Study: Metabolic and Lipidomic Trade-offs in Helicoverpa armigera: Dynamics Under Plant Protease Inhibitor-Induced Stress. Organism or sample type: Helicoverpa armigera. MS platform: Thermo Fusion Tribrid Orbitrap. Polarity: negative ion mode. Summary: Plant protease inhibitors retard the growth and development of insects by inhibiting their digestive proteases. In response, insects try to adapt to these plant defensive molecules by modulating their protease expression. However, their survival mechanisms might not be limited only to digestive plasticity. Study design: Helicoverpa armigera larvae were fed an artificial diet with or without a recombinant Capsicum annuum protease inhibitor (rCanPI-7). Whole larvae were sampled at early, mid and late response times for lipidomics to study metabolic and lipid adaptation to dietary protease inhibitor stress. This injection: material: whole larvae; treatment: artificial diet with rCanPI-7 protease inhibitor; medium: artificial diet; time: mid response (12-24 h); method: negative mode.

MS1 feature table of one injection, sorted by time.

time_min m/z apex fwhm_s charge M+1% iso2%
9.82 794.4517 7.6e4 9 1 44 32
9.82 526.4474 3.2e4 17 - - -
9.82 866.4504 1.3e4 12 - - -
9.82 820.4550 1.3e4 13 - - -
9.85 700.5461 2.7e4 13 - - -
9.85 609.4292 2.3e4 24 - - -
9.85 642.4439 2.0e4 26 - - -
9.88 1090.4775 1.1e4 17 - - -
9.88 311.2957 9.9e3 20 - - -
9.88 1022.4904 9.8e3 15 - - -
9.91 901.5067 8.4e4 26 1 50 -
9.91 725.5580 2.3e4 13 1 52 -
9.91 597.5000 1.8e4 39 - - -
9.91 908.5076 1.6e4 13 - - -
9.91 918.5356 1.4e4 13 - - -
9.94 699.5431 5.9e4 19 - - -
9.94 824.4941 3.5e4 8 - - -
9.94 716.5330 2.4e4 13 1 38 -
9.94 621.5105 2.2e4 40 1 38 -
9.94 764.5231 1.5e4 10 - - -
9.94 954.5030 1.2e4 19 - - -
9.97 641.4405 4.3e4 28 - - -
9.97 825.5010 3.4e4 15 - - -
9.97 732.5232 1.5e4 40 - - -
9.97 722.4984 1.0e4 11 - - -
9.98 709.4824 8.5e4 19 - - -
9.98 855.5097 6.7e4 17 1 50 -
9.98 882.5039 5.9e4 17 1 52 38
9.98 643.4829 3.6e4 17 1 46 -
9.98 568.4582 2.6e4 15 - - -
9.98 660.4619 2.5e4 13 - - -
9.98 969.4944 2.5e4 26 1 50 -
9.98 1018.4796 2.3e4 20 1 58 36
9.98 653.5007 2.0e4 17 1 55 -
9.98 206.1361 1.9e4 17 - - -
9.98 944.5510 1.8e4 22 - - -
9.98 842.4258 1.7e4 10 - - -
9.98 841.5378 1.6e4 31 1 69 -
9.98 777.4944 1.3e4 13 1 56 -
9.98 991.4847 1.3e4 19 - - -
9.98 757.5032 9.9e3 10 - - -
10.01 1096.4950 6.2e4 20 1 57 20
10.01 950.4916 4.0e4 19 1 56 35
10.01 709.5059 2.4e4 17 1 35 -
10.01 1086.4669 1.4e4 17 - - -
10.01 903.5133 1.1e4 26 - - -
10.01 976.4941 9.8e3 17 - - -
10.04 1164.4828 3.2e4 19 1 66 -
10.04 741.4809 1.3e4 15 - - -
10.07 1189.7568 7.9e4 12 1 89 -
10.07 699.4824 5.8e4 19 1 33 -
10.07 820.5727 3.5e4 15 1 45 -
10.07 749.5454 3.0e4 20 1 48 -
10.07 669.4514 2.4e4 23 1 52 -
10.07 797.5348 1.7e4 31 - - -
10.07 652.4563 9.9e3 15 - - -
10.10 695.4664 9.5e4 23 1 41 -
10.10 724.4931 7.7e4 18 1 42 11
10.10 846.5878 3.9e4 25 1 53 -
10.10 675.5324 3.0e4 16 - - -
10.10 687.4447 2.9e4 16 1 52 -
10.10 587.4454 2.4e4 21 1 48 -
10.10 766.4655 2.4e4 20 - - -
10.10 951.5224 1.8e4 16 - - -
10.10 755.4316 1.7e4 16 - - -
10.10 1037.4813 1.2e4 26 1 46 -
10.13 881.4783 7.0e4 14 1 37 16
10.13 679.5163 5.6e4 17 1 47 -
10.13 754.4650 4.6e4 14 - - -
10.13 915.6001 4.4e4 11 1 52 19
10.13 961.6053 3.4e4 13 1 61 -
10.13 949.4655 3.4e4 14 - - -
10.13 814.5520 3.3e4 18 - - -
10.13 716.5245 2.0e4 21 - - -
10.13 900.5612 1.9e4 14 1 53 -
10.13 969.6111 1.3e4 11 - - -
10.13 803.4628 1.3e4 14 - - -
10.13 689.5137 1.2e4 20 - - -
10.16 633.4990 6.2e4 14 1 37 -
10.16 781.4471 4.8e4 14 1 46 -
10.16 757.5366 2.4e4 13 - - -
10.16 889.5305 2.3e4 13 1 45 -
10.16 822.4531 2.2e4 14 1 35 -
10.16 528.4640 1.8e4 14 1 50 -
10.16 731.5200 1.7e4 24 - - -
10.16 669.4871 1.2e4 12 - - -
10.16 917.4938 1.2e4 11 - - -
10.16 871.4494 1.1e4 13 - - -
10.19 613.4614 9.3e4 21 - - -
10.19 829.5331 6.9e4 13 1 46 -
10.19 742.5039 5.9e4 16 1 47 -
10.19 995.5099 5.8e4 13 1 48 15
10.19 1063.4974 3.7e4 13 1 51 -
10.19 844.5370 3.3e4 11 1 50 -
10.19 577.4577 3.0e4 18 - - -
10.19 615.4573 2.5e4 18 - - -
10.19 849.4350 2.5e4 14 1 54 -
10.19 1131.4857 1.9e4 13 1 50 -
10.19 635.4426 1.9e4 14 - - -
10.19 907.4936 1.8e4 9 - - -
